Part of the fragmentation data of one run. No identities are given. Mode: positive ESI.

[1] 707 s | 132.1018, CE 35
86.106(100)

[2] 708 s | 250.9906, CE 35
136.140(13)
166.180(6)
173.152(5)
174.121(14)
180.086(10)
204.135(4)
205.030(5)
207.099(10)
209.043(10)
209.987(10)
222.814(14)
233.124(42)
234.985(100)
243.261(8)

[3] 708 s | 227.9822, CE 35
155.900(2)
166.139(3)
180.091(3)
182.054(8)
183.912(2)
186.984(100)
199.936(3)
205.003(5)
207.087(3)
210.117(9)

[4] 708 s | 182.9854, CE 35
136.164(5)
137.162(4)
141.968(100)
165.058(18)
166.046(14)

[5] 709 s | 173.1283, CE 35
77.065(2)
100.098(4)
127.066(21)
128.968(4)
131.969(100)
136.859(3)
141.041(3)
143.022(19)
145.136(14)
149.980(4)
153.119(2)
155.120(34)
156.147(12)
161.031(6)

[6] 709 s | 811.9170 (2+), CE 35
666.228(12)
680.223(41)
680.979(24)
723.116(16)
736.853(100)
737.558(34)
788.560(23)
793.677(9)
802.457(7)
1066.552(7)
1164.676(10)
1165.543(16)
1166.624(7)
1222.428(6)

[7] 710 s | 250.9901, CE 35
136.107(11)
166.131(7)
173.142(8)
174.193(14)
180.135(8)
205.048(8)
207.041(8)
207.964(4)
208.939(20)
209.988(17)
223.026(11)
232.991(83)
235.058(100)
243.181(14)

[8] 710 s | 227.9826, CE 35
95.034(2)
116.147(2)
154.034(2)
156.058(8)
166.172(5)
180.074(4)
182.008(14)
184.166(4)
186.997(100)
207.102(4)
210.080(17)
211.173(4)
212.153(3)

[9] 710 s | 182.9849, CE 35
136.152(4)
141.963(100)
165.051(17)
166.069(10)

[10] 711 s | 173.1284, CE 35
57.041(3)
77.063(3)
86.114(6)
99.068(20)
100.018(2)
127.083(26)
130.088(8)
132.008(100)
140.961(3)
142.921(19)
145.141(20)
149.963(4)
155.100(27)
156.132(8)

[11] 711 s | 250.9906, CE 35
136.046(8)
173.142(8)
174.192(10)
180.149(7)
205.144(7)
207.009(14)
209.091(9)
209.989(13)
223.018(11)
224.007(5)
232.968(64)
234.882(100)
235.858(4)
243.127(10)

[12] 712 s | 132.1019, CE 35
86.101(100)

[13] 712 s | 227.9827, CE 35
102.137(3)
156.015(3)
166.080(8)
180.106(6)
182.112(9)
184.034(6)
186.926(100)
198.193(2)
200.084(7)
207.163(4)
209.992(15)
211.036(4)
212.168(5)

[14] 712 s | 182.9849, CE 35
136.164(3)
141.953(100)
165.042(12)
166.141(11)

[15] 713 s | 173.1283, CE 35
99.087(20)
115.081(4)
117.121(6)
127.022(18)
129.057(3)
132.079(100)
143.073(15)
145.100(16)
150.089(3)
153.134(3)
155.027(26)
156.106(6)
160.968(7)
164.149(5)

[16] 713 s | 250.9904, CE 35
136.034(13)
166.035(5)
176.137(6)
180.029(8)
195.111(3)
205.053(6)
206.889(7)
208.898(9)
209.958(19)
222.821(7)
233.128(62)
235.035(100)
236.086(3)
242.909(6)

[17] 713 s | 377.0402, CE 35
307.966(33)
308.955(100)

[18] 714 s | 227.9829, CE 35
111.984(3)
134.098(2)
155.803(4)
166.024(6)
180.173(5)
182.029(16)
184.022(7)
186.926(100)
204.874(12)
207.145(6)
211.118(6)

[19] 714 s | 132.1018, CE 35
86.089(100)

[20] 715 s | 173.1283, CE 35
98.999(21)
115.001(3)
117.064(9)
126.997(19)
129.001(3)
132.061(100)
141.156(3)
143.036(12)
145.092(11)
149.857(4)
155.118(28)
156.132(6)
164.031(8)

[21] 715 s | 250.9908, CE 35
136.151(11)
174.223(8)
180.037(8)
204.152(4)
205.138(9)
207.006(6)
209.027(9)
209.921(10)
222.975(12)
232.237(11)
232.946(54)
234.898(100)
235.982(3)
242.948(9)

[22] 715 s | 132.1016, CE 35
86.118(100)

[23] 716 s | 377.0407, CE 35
307.959(28)
308.964(100)

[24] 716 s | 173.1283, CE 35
99.129(17)
117.032(9)
127.051(15)
128.834(5)
130.098(3)
131.097(16)
132.020(100)
142.912(15)
145.088(13)
149.930(3)
155.042(26)
156.066(6)
160.992(7)

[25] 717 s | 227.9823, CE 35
102.029(4)
155.929(9)
166.089(8)
171.956(4)
175.123(4)
180.042(6)
182.087(13)
184.063(5)
186.912(100)
200.045(5)
204.850(7)
209.989(11)
210.954(6)
211.945(4)

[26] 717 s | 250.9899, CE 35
173.087(5)
174.102(20)
180.150(12)
205.168(6)
207.076(6)
208.896(9)
210.042(23)
223.054(8)
232.123(4)
233.073(46)
234.940(100)
236.004(4)
241.198(5)
243.113(7)

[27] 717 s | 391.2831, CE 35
149.106(100)
166.989(30)
259.024(2)
260.238(4)
261.087(3)
278.957(25)
344.983(2)
347.992(2)
373.076(5)

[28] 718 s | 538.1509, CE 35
229.238(29)
239.228(19)
281.154(29)
343.959(75)
368.089(31)
376.121(35)
401.824(19)
406.905(33)
448.428(24)
471.437(69)
491.901(74)
510.281(21)
520.172(100)
521.026(35)

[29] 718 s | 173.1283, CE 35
77.092(3)
99.086(18)
114.992(3)
117.152(8)
127.088(20)
129.026(5)
132.030(100)
143.098(17)
145.126(15)
152.197(30)
155.071(33)
156.197(7)
161.113(3)
163.839(4)

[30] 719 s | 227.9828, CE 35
102.107(4)
144.104(2)
166.002(7)
180.062(3)
181.975(9)
184.050(4)
186.902(100)
199.886(4)
205.044(4)
209.958(16)
211.073(3)
212.249(3)

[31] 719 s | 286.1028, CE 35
123.164(53)
155.049(34)
173.910(36)
198.095(39)
225.203(33)
240.032(43)
240.974(26)
242.046(47)
243.150(100)
244.170(63)
244.950(90)
268.088(63)
270.216(26)
271.077(62)

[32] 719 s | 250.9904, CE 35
136.135(13)
174.196(12)
180.225(10)
205.168(6)
207.044(7)
209.207(11)
209.986(25)
223.003(22)
232.129(6)
232.973(72)
234.930(100)
235.990(3)
240.947(6)
243.078(5)

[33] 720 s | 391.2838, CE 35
149.083(100)
167.050(21)
260.327(8)
260.956(4)
279.130(19)
347.022(2)
350.947(2)
373.015(8)

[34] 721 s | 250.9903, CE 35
114.974(6)
116.106(3)
166.153(4)
172.953(4)
174.021(15)
180.224(8)
205.133(8)
206.949(7)
208.960(12)
209.959(24)
223.061(15)
227.968(9)
232.898(64)
234.941(100)

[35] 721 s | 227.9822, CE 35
116.090(5)
166.148(8)
180.200(7)
181.882(11)
184.116(9)
187.062(100)
193.180(5)
199.206(4)
200.220(5)
207.146(8)
210.140(33)
211.130(7)
212.133(6)
216.062(4)

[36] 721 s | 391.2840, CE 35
149.029(100)
167.102(22)
278.885(19)
344.955(2)
347.836(2)
349.940(2)
373.126(7)

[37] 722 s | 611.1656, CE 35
195.118(12)
196.124(6)
236.166(6)
366.224(10)
369.218(9)
397.291(42)
398.275(100)
399.342(14)
436.321(8)
437.208(11)
448.179(36)
449.220(87)
450.328(18)
578.221(30)

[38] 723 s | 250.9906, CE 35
115.119(4)
166.197(4)
173.041(6)
174.135(9)
180.083(8)
204.925(6)
206.909(13)
208.971(11)
210.049(23)
223.013(9)
224.115(4)
233.014(58)
235.013(100)
243.220(13)

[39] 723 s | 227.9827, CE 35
102.099(3)
155.947(5)
161.974(3)
166.174(4)
180.081(4)
182.018(14)
184.071(6)
187.011(100)
193.170(3)
204.969(6)
207.197(3)
210.007(12)
211.027(3)
215.874(3)

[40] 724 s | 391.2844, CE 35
149.080(100)
167.043(22)
215.051(2)
259.802(5)
261.079(5)
278.955(22)
286.190(2)
301.144(3)
309.703(4)
319.769(3)
344.822(2)
349.821(4)
372.920(9)

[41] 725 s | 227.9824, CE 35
88.124(3)
155.918(3)
166.069(8)
180.011(4)
182.176(8)
184.064(2)
186.937(100)
191.059(4)
200.055(4)
205.049(5)
210.024(13)
211.059(8)
212.092(2)
218.991(3)

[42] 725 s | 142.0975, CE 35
98.108(100)
113.960(9)
132.973(11)

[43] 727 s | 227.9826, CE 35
155.975(3)
166.094(5)
180.005(5)
181.999(10)
183.829(3)
187.014(100)
200.027(3)
205.182(3)
207.134(4)
210.091(9)
211.012(3)
212.130(2)
216.062(3)

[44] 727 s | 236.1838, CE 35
151.138(9)
166.081(100)
221.166(3)

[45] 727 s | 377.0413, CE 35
307.938(32)
309.034(100)

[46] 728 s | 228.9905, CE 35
102.071(10)
129.013(12)
142.145(63)
147.157(11)
157.081(10)
167.086(21)
183.211(57)
184.952(10)
187.154(23)
188.047(70)
200.843(17)
211.153(100)
212.989(13)
220.257(11)

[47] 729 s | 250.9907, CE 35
136.074(11)
166.155(3)
173.031(6)
174.192(13)
180.158(6)
205.068(6)
206.866(5)
209.063(9)
210.031(19)
222.974(12)
232.968(59)
234.938(100)
235.934(6)
243.071(9)

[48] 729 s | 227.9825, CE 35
116.134(3)
156.028(4)
165.954(5)
179.952(4)
182.023(12)
184.084(5)
186.902(100)
191.242(4)
200.034(7)
204.974(4)
207.219(5)
209.967(16)
211.019(3)
211.959(3)

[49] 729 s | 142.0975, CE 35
98.020(100)
113.969(8)
132.946(7)

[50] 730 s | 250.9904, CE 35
136.071(13)
166.166(5)
173.057(5)
174.012(13)
180.185(8)
205.104(11)
207.157(5)
209.030(6)
209.980(10)
222.963(18)
233.113(52)
234.937(100)
235.949(3)
243.117(6)

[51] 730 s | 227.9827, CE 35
130.126(3)
132.952(3)
166.040(9)
181.922(13)
183.986(7)
186.072(3)
187.081(100)
191.193(4)
200.088(5)
204.793(4)
207.139(3)
210.006(27)
211.025(3)
212.035(4)

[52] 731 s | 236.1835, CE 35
86.117(67)
151.051(8)
166.105(100)
221.127(5)

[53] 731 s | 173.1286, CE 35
115.064(4)
127.072(11)
129.073(8)
132.125(100)
141.089(3)
143.060(11)
145.026(18)
149.902(7)
153.141(6)
155.148(28)
156.120(4)
160.943(5)

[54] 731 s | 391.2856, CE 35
149.114(100)
167.006(24)
260.142(3)
260.749(4)
273.027(3)
279.055(29)
308.898(5)
345.985(4)
346.839(3)
348.244(6)
373.038(9)
373.958(3)
377.080(4)
382.666(3)

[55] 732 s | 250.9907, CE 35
115.001(6)
136.165(9)
166.183(4)
180.038(9)
205.066(12)
207.027(6)
208.763(9)
209.954(9)
222.871(10)
231.941(7)
232.994(61)
234.849(100)
235.880(4)
243.138(8)

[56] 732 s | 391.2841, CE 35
149.148(100)
166.989(23)
259.893(4)
278.987(24)
301.147(4)
346.020(3)
348.276(3)
350.005(3)
373.115(3)
375.950(2)

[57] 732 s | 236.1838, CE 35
151.083(8)
166.143(100)
221.028(3)

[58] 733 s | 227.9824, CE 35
166.169(4)
181.999(11)
184.026(4)
186.934(100)
205.040(5)
206.995(5)
209.053(3)
210.046(9)
216.038(2)

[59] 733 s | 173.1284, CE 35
77.010(2)
99.050(17)
115.023(4)
116.989(8)
127.072(19)
128.082(3)
129.003(6)
132.035(100)
137.090(2)
142.999(14)
145.099(13)
155.131(27)
156.147(4)

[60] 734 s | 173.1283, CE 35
59.045(5)
99.080(16)
117.079(10)
127.086(17)
129.036(6)
131.096(15)
132.036(100)
141.116(3)
143.045(12)
144.981(10)
149.872(5)
153.098(4)
155.089(20)
163.939(6)

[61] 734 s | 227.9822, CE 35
166.139(3)
179.963(2)
182.052(7)
184.170(3)
187.008(100)
199.995(2)
205.035(3)
210.074(9)
210.989(3)
211.960(3)
215.954(3)

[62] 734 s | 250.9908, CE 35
116.158(3)
136.072(8)
166.054(4)
174.210(6)
180.161(4)
195.197(3)
205.106(6)
207.085(5)
209.131(9)
210.004(5)
223.091(8)
233.130(47)
234.929(100)
243.233(5)

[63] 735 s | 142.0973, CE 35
97.968(100)
114.060(7)
132.945(7)

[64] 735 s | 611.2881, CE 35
195.103(12)
366.223(12)
368.155(7)
369.229(8)
397.237(49)
398.241(87)
399.201(20)
436.199(7)
437.205(14)
448.189(46)
449.194(100)
450.209(22)
578.206(28)
579.208(9)

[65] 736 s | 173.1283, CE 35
59.085(3)
99.095(13)
115.114(3)
127.026(16)
128.938(4)
131.152(20)
132.065(100)
143.090(19)
144.923(15)
149.946(3)
155.084(22)
156.157(6)
160.974(10)
161.854(4)

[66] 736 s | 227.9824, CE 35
156.068(2)
166.129(5)
179.966(2)
181.951(13)
184.160(5)
186.914(100)
199.957(4)
204.939(5)
207.044(5)
209.920(19)
210.941(8)
219.011(5)

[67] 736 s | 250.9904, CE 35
136.107(8)
166.091(4)
173.159(6)
180.213(10)
204.077(3)
204.988(8)
206.923(7)
209.081(9)
210.072(7)
223.046(6)
232.875(51)
234.920(100)
235.946(4)
243.039(4)

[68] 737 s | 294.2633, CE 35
132.116(3)
173.048(2)
249.168(100)
250.178(3)
251.017(4)
253.064(8)
258.044(2)
265.866(3)
271.276(2)
276.011(9)
276.968(2)
278.921(6)

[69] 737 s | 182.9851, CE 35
136.155(2)
141.970(100)
164.000(3)
165.045(11)
166.041(3)

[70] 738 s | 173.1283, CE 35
99.131(16)
117.133(10)
127.076(18)
129.149(4)
130.152(6)
131.995(100)
143.029(16)
145.118(13)
149.864(3)
155.124(23)
156.181(9)
160.856(4)

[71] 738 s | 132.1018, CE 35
86.115(100)

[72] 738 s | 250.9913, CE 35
115.144(4)
166.100(5)
173.128(4)
174.112(7)
180.108(6)
205.160(4)
207.076(6)
209.121(9)
210.098(8)
222.995(11)
232.889(46)
234.999(100)
236.027(4)
243.046(5)

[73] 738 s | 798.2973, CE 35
256.055(67)
409.908(15)
497.872(19)
547.444(100)
576.282(53)
610.035(25)
667.234(72)
679.887(30)
682.998(83)
697.463(29)
779.852(77)

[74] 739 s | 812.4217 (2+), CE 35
666.667(15)
680.211(27)
681.015(49)
723.505(18)
736.884(61)
737.602(100)
738.453(8)
788.907(20)
789.599(12)
794.129(14)
1066.514(7)
1067.514(9)
1165.521(15)
1166.533(17)

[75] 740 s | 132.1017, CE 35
86.103(100)

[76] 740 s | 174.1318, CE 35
130.164(19)
131.096(16)
132.080(53)
132.915(29)
139.015(9)
143.168(6)
144.995(12)
146.107(46)
146.888(7)
154.099(12)
155.974(100)
157.160(18)
159.023(18)
169.094(6)

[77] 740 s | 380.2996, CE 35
249.143(19)
311.915(100)

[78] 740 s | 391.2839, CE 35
149.004(100)
166.970(20)
234.133(4)
260.318(10)
261.043(4)
279.089(16)
310.063(3)
319.822(2)
373.085(6)

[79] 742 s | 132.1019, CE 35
86.088(100)

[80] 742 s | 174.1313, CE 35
98.995(5)
112.923(8)
114.108(30)
128.157(56)
130.079(23)
131.064(17)
133.020(29)
139.024(9)
141.872(5)
143.977(5)
145.075(45)
146.124(36)
156.066(100)
161.939(10)

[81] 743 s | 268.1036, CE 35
136.055(100)

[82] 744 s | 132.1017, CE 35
86.108(100)

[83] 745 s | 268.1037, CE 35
136.066(100)

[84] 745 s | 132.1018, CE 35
86.107(100)

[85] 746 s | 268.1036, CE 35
136.059(100)

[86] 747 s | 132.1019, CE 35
86.111(100)

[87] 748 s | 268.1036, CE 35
136.084(100)

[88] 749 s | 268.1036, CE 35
136.046(100)

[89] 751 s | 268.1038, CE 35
136.048(100)

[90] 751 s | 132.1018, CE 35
86.099(100)

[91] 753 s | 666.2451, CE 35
212.999(5)
284.924(12)
365.005(7)
366.355(5)
439.758(5)
443.968(8)
458.954(21)
498.880(6)
516.462(8)
518.085(5)
648.692(100)
650.065(9)
651.188(16)
651.958(7)

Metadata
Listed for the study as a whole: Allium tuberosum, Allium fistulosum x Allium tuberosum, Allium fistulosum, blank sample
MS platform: LTQ-FT (Thermo Fisher Scientific)
Run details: tissue: leaf; cultivar: Nissatonegi; organism: Allium fistulosum
Dataset: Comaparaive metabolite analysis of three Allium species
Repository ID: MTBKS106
